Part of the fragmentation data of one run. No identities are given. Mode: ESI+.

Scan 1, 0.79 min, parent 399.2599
312.1554 999
88.1125 732
338.9703 582
299.1605 450
227.0682 317
199.0726 285
256.9634 215
169.0632 171
381.3344 144
381.2795 108
363.3377 88
112.0792 88
339.2262 85
141.0712 77
256.9896 74
299.1938 64
381.1470 54
197.0588 52
341.2061 51
339.1184 51
315.2242 49
100.1087 46
100.1199 42
213.0504 40
103.1279 38
180.9788 37
101.0951 37
101.1136 37

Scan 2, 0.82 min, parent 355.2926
59.0627 999
338.2357 184
135.1170 145
338.1676 123
338.2655 123
337.2316 122
243.0587 104
295.2414 86
156.1101 83
142.0786 79
88.1137 78
234.9019 77
319.2708 60
295.1917 57
199.0695 47
93.0676 32
313.1781 30
295.1663 29
255.1325 27
250.9967 26
235.0188 26

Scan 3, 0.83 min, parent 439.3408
439.3354 999
403.3188 385
421.3343 324
385.3150 278
375.3218 122
318.9707 112
403.2877 90
95.0854 61
287.2459 61
376.2850 52
367.2935 52
285.1721 45
159.1242 45
100.1089 36
81.0715 32
211.1459 26
177.1238 24
197.1380 19
422.3205 18
319.2418 16
307.2221 16
143.0856 11
123.0838 10
109.1008 9

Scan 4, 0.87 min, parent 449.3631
431.3549 999
413.3370 966
389.3362 568
403.3643 417
385.3276 366
432.3207 210
431.3112 194
403.3400 187
59.0636 184
74.0981 154
395.3251 139
376.2631 136
431.3318 129
261.1162 126
333.2762 114
317.2510 111
414.3383 95
387.3257 92
213.1684 91
89.1145 88
199.1468 88
319.2641 83
303.2318 81
287.0841 79
149.0957 76
227.0976 70
123.1186 69
395.2918 62

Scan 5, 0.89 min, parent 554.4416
519.4095 999
501.3906 627
554.4353 583
537.4146 523
465.3768 187
483.3825 150
279.2282 109
387.2903 105
223.1676 103
221.1557 87
405.2973 77
345.2801 76
455.3862 73
281.2409 64
518.3893 58
369.2899 56
369.2693 54
494.2912 50
88.1135 50
491.3741 47
389.2723 45
389.3194 44
403.3554 40
375.3005 38
494.1294 38
419.3232 35
393.2999 34
385.3013 33

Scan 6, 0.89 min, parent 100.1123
55.0573 999
100.1144 862
83.0879 729
53.0449 30

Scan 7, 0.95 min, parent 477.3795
102.1270 999
261.1244 292
459.3404 244
417.2187 169
335.2513 152
255.1297 132
431.3443 129
261.1448 117
441.3178 98
336.2535 95
460.3334 89
60.0826 88
193.1005 86
433.3299 86
336.2711 76
459.2969 67
450.2013 66
378.2680 60
317.2118 55
460.2729 44
459.2591 44
459.3891 44
417.2007 42
357.0959 39

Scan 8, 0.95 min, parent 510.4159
475.3740 999
457.3643 596
493.3814 549
439.3545 401
429.3641 291
343.2581 134
361.2721 120
421.3446 93
359.2890 92
492.3704 90
317.2487 79
131.0849 67
439.3844 61
450.1160 58
163.1461 57
329.2531 56
161.1350 55
223.1519 55
493.2102 52
415.3611 47
493.3497 47
249.1774 47
393.3142 46
287.1951 46
333.2811 42
305.2431 41
411.3596 39
474.3616 38

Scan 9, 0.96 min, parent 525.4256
525.4188 999
59.0628 215
490.3593 102
472.3589 69
465.2797 68
489.3967 62
405.2050 57
405.2422 57
508.3823 52
445.3058 34
507.3614 32
465.3253 30
343.2490 26
508.2243 24
465.2973 23
431.3357 22
230.2446 21
409.3254 21
355.2247 20
286.2236 18
231.2432 16
508.2450 16
508.3500 16
465.2036 15

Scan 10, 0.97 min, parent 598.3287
598.3259 999
88.1133 157
511.2204 107
477.1644 28
477.1830 22
511.2545 16
393.1501 16
581.4424 14
518.3785 13
481.2425 13
230.2532 11
563.4312 10
545.4183 10
516.3069 8
88.0766 7
540.3129 7
433.1918 6
157.1279 5

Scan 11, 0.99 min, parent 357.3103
59.0632 999
340.2921 165
339.2216 92
339.2333 62
255.1189 53
137.1307 52
134.0950 52
237.1026 51
228.1222 50
228.1393 50
159.1142 42
340.1555 41
58.8900 34
57.0738 34
145.0956 27
88.1095 21

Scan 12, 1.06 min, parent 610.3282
610.3272 999
511.2244 392
100.1138 110
393.1479 80
184.0740 67
433.1765 64
575.4690 57
387.3268 47
557.4412 45
539.4450 39
593.4056 35
593.4737 35
355.0623 34
433.3116 30
550.3497 25
548.1472 22
119.0853 19
574.2541 17
355.0768 16
475.3707 16
393.1834 14
280.2408 12
279.2328 12
592.2632 12
557.4695 11
511.4010 11
461.3524 10
415.3290 10

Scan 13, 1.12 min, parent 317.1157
317.1134 999
256.9739 237
282.2549 159
300.2613 94
256.9563 69
246.2317 62
69.0719 54
282.2426 35
256.9317 35
236.2421 33
83.0914 26
81.0711 26
57.0746 22
88.1139 20
264.2475 12
196.9804 10
136.1165 8
86.0971 7
84.0908 7

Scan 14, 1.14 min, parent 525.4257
525.4215 999
59.0615 170
490.3478 98
466.2587 81
444.3492 70
508.3817 50
507.3607 50
472.3650 48
447.3697 47
507.3757 40
490.3838 29
319.1830 24
315.2289 24
489.3857 20
465.2583 19
465.2355 10

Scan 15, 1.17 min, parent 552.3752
494.3232 999
552.3751 229
184.0733 136
476.3195 92
517.3856 61
535.4005 56
104.1082 36
499.3777 27
274.2729 27

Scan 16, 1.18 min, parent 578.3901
520.3400 999
184.0730 299
578.3962 181
502.3276 59

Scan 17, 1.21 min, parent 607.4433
520.3372 999
184.0738 159
548.2256 82
607.4466 79
502.3330 43
547.2380 31
104.1081 24

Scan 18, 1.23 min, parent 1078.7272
566.3196 999
1078.7189 746
542.3199 674
558.2943 170
559.2991 100
507.2469 86
483.2487 46
544.3391 42
520.3345 29
543.3223 24
499.2213 24
567.3181 20

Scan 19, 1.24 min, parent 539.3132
539.3111 999
521.4120 119
504.4109 113
502.3289 106
455.1866 81
319.1902 66
104.1083 56
503.4114 49
520.3446 45
509.7715 44
522.4263 40
240.0968 39
486.3978 39
337.2758 36
184.0732 32
439.2058 30
503.3337 30
468.3749 22
162.9417 21
443.1914 17
502.2657 17
476.3678 17
379.2841 15
503.3852 14
407.3163 11
223.1759 11
450.3711 11
386.3106 10

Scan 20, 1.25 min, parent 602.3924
544.3389 999
184.0729 129
602.3901 97
526.3278 54
104.1073 29

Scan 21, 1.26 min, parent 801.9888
542.3180 999
483.2472 287
543.3201 245
520.3419 204
544.3453 89
545.3315 59
104.1084 57
544.3248 51
484.2561 40
184.0694 32
582.2716 27
559.2925 27
540.5858 26
521.3281 26
507.2373 25
568.3395 20

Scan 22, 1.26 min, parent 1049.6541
1049.6396 999
520.3403 171
543.3236 54
559.2968 51
542.3228 45
544.3355 39
1013.6403 39
521.3419 33
568.3499 32
566.3240 30
558.2960 28
583.3026 22
567.3313 19
482.3254 19
1036.6118 16
524.2700 16
1039.6483 16
582.2886 15
483.2412 15
558.2797 12
522.3424 12
184.0709 11
1037.6411 10
1035.6067 10
1013.6880 10
569.3510 10
548.2920 10
545.3282 10

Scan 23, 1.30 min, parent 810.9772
810.9763 999
551.3137 52
104.1083 37
539.3106 27
558.2943 26
502.3305 26
520.3364 16
455.1904 13
543.3195 12
542.3238 11
521.7841 9
184.0723 9
582.2848 9
559.2869 8
526.3414 8
479.1865 8
539.8030 8
521.3467 7
343.1854 7
569.3461 7
794.5462 7
544.3348 7
240.1029 7
794.5139 6
523.2229 6
560.3135 6
551.8235 6
808.3826 6

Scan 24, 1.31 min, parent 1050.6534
1050.6526 999
1039.6699 117
520.3386 82
542.3176 70
558.2910 47
1040.6797 25
521.3406 24
582.2965 14
566.3217 12
544.3314 11
543.3182 10
483.2447 10
502.3277 9
184.0739 9
104.1074 9
534.3492 9
1047.2942 8
790.9726 7
1015.6533 6
559.2933 6
958.5256 5
545.3391 5

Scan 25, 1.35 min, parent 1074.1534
1074.1558 999
542.3216 511
1061.6616 413
1062.6665 283
520.3381 276
566.3232 242
1039.6589 209
1063.6685 168
543.3226 157
544.3384 131
1062.6229 108
483.2503 104
558.2983 100
582.2902 66
567.3275 60
521.3447 45
534.3558 44
499.2233 40
484.2502 38
545.3397 35
104.1070 28
531.3298 26
1015.6670 25
568.3343 25
507.2576 23
623.4444 23
814.0043 23
561.2862 23

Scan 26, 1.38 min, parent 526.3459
526.3464 999
467.2734 395
385.2727 121
508.2802 59
423.2467 34
104.1088 33
337.2726 31
161.0187 23
343.2828 16
509.3850 15
491.3752 10
354.2815 9
483.2469 8

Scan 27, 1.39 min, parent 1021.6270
520.3391 999
544.3378 264
502.3383 79
543.3247 64
496.3378 56
542.3209 50
787.4819 49
526.3447 38
184.0744 36
786.9737 29

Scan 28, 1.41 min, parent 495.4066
184.0738 999
477.3896 612
495.4046 436
185.0771 427
477.3134 424
441.3729 381
459.3865 218
431.3881 203
267.1636 177
435.2924 159
460.3670 146
104.1054 139
478.3363 111
124.9989 100
291.2425 72
423.3521 70
105.1109 69
367.3645 65
493.7542 57
459.3674 55
433.3995 53
377.3378 49
367.3510 49
109.1015 44
133.0956 44
86.0988 43
478.3649 37
459.3547 36

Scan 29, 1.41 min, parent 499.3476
499.3500 999
184.0714 221
186.0779 180
185.0748 153
481.3390 62
187.0799 52
124.9994 17
463.3751 17
316.2841 16
86.0962 11
496.3237 8
59.0638 8
373.9826 7
127.0116 6
104.1073 6

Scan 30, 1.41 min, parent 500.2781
500.2710 999
457.2329 619
439.2245 155
185.0773 117
337.2715 105
184.0706 102
483.3988 77
447.3346 66
377.2622 61
187.0838 58
465.3763 51
194.9942 38
359.2441 37
186.0822 37
483.3664 34
447.3809 33
399.1797 31
120.9660 26
374.9809 23
186.0703 19
439.1990 16
429.3644 16
102.1242 16
297.2467 13

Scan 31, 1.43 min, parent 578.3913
520.3394 999
578.3853 166
518.3213 122
184.0726 121
502.3301 73
104.1070 29

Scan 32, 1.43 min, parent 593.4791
534.2684 999
533.2612 182
575.4645 153
533.3426 134
520.3448 119
104.1076 96
557.4538 96
410.2801 71
540.4402 63
558.4504 57
146.9862 48
403.3546 32
280.2395 26
591.4764 24
539.4512 23
533.3939 23
184.0764 22

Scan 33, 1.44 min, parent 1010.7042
542.3208 999
518.3204 406
483.2477 69
459.2481 36
496.3338 29
762.9758 23
520.3329 22
519.3312 22

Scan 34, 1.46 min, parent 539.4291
521.4196 999
503.4069 402
539.4301 393
504.4152 174
391.3574 150
467.3862 124
522.4213 111
485.3910 93
405.3737 67
379.2823 57
486.4010 48
343.2606 46
223.1695 39
357.2748 36
345.2821 35
408.3204 34
375.3669 33
393.3688 30
263.2346 30
319.2745 29
389.3004 27
468.3894 24
449.3657 22
443.3839 22
397.3098 22
361.2649 22

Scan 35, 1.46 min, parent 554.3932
496.3396 999
184.0732 352
554.3929 146
478.3288 60

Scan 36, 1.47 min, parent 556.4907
521.4210 999
539.4315 357
503.4100 336
498.3456 135
391.3585 111
379.2841 73
485.4011 69
405.3742 59
343.2644 57
467.3878 56
375.3617 34
457.4041 31
223.1707 30
361.2750 29
393.3747 29
497.3413 23
184.0745 21

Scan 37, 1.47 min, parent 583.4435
496.3404 999
184.0738 239
478.3304 39

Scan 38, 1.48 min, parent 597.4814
496.3394 999
597.4801 329
184.0724 272
497.3442 104
498.3457 93
478.3305 41
535.2828 35
59.0623 33
535.3014 26
494.7595 21

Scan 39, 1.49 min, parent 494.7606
184.0721 999
104.1068 245
476.3199 196
476.3784 65
458.3673 64

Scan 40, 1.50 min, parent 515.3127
515.3137 999
478.3288 103
104.1071 57
313.2743 45
485.7763 43
478.2605 42
162.9470 40
240.0988 35
431.1843 25
419.1870 21
475.2151 20
316.9521 18
236.9824 16
376.0245 15
486.2820 13
444.3934 13
359.1793 13
86.0992 13
346.0137 12
184.0714 11
497.3724 11
479.3542 11
242.9140 10
281.2454 9
496.3449 9
136.9315 8
295.1971 8
485.7971 7

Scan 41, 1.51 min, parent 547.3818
184.0737 999
529.3478 566
185.0770 254
104.1079 188
125.0005 61
545.6134 47
105.1105 42
86.0979 36

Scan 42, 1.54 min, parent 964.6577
518.3215 999
964.6565 239
496.3393 191
459.2509 65

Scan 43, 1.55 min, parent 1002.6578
1002.6548 999
991.6699 468
496.3394 163
992.6707 99
518.3225 96
459.2513 20
478.3273 18
497.3453 17
534.2998 16
184.0740 14
510.3513 13
754.9868 10

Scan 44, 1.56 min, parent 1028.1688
1028.1621 999
1013.6542 161
496.3407 110
992.6801 90
991.6595 75
1014.6461 72
518.3099 67
991.6923 40
1014.6879 38
519.3239 32
992.6447 32
497.3356 25
534.2889 20
546.3608 19
184.0705 18
478.3275 16
479.3444 15
993.6725 15
1024.8838 14
568.3397 11
497.3608 10
546.3391 9
1015.6862 9
1015.6597 8
780.4865 8
459.2541 7
510.3448 7
569.3429 7

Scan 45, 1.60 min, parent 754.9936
518.3217 999
496.3394 799
754.9889 348
459.2478 232
519.3234 128
497.3456 98
184.0733 89
478.3302 87
104.1079 53

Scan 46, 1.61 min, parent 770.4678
770.4669 999
496.3391 250
478.3315 114
184.0746 65
104.1072 64
629.2380 38
549.2748 36
497.3543 32
417.0122 27
518.3240 20
360.9800 18
493.2332 12
685.2592 10
523.2950 9
519.3312 9
733.3281 9
700.2883 8
185.0763 8
732.3176 7
637.3198 7
732.3491 6
372.9881 6
637.3038 6
125.0002 6
522.7986 5
497.3222 5
479.3489 5
476.0873 5

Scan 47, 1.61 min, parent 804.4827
804.4901 999
518.3181 299
496.3387 252
774.4650 205
773.9634 156
519.3160 111
104.1052 98
459.2581 67
774.9689 62
478.3238 56
786.4889 53
493.2410 49
459.2413 45
494.2446 42
520.3417 36
184.0754 36
744.4079 35
550.2707 30
494.2634 28
479.3474 28
549.2465 22
491.2041 21
460.2724 20
534.3007 15
460.2496 14
459.2325 14
105.1084 13
774.5095 9

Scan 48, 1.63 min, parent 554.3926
496.3394 999
184.0732 140
554.3914 115
478.3280 76
104.1079 28

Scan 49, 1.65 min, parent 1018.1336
1018.1346 999
496.3395 506
522.3566 445
184.0733 155
523.3565 151
497.3439 130
478.3285 51
504.3434 35
625.4595 26
104.1072 25
510.3556 20
599.4369 19
1015.4251 15

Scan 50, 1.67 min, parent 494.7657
184.0724 999
478.3304 584
431.1750 390
477.3919 389
258.1115 333
459.3816 254
104.1068 232
477.3719 216
476.3856 173
440.3429 166
472.7804 129
473.2839 129
464.2661 128
136.9310 116
86.1009 92
119.0816 22

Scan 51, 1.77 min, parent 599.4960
319.1944 999
599.4904 573
59.0634 78
512.3565 26

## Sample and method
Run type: pooled QC
Dataset: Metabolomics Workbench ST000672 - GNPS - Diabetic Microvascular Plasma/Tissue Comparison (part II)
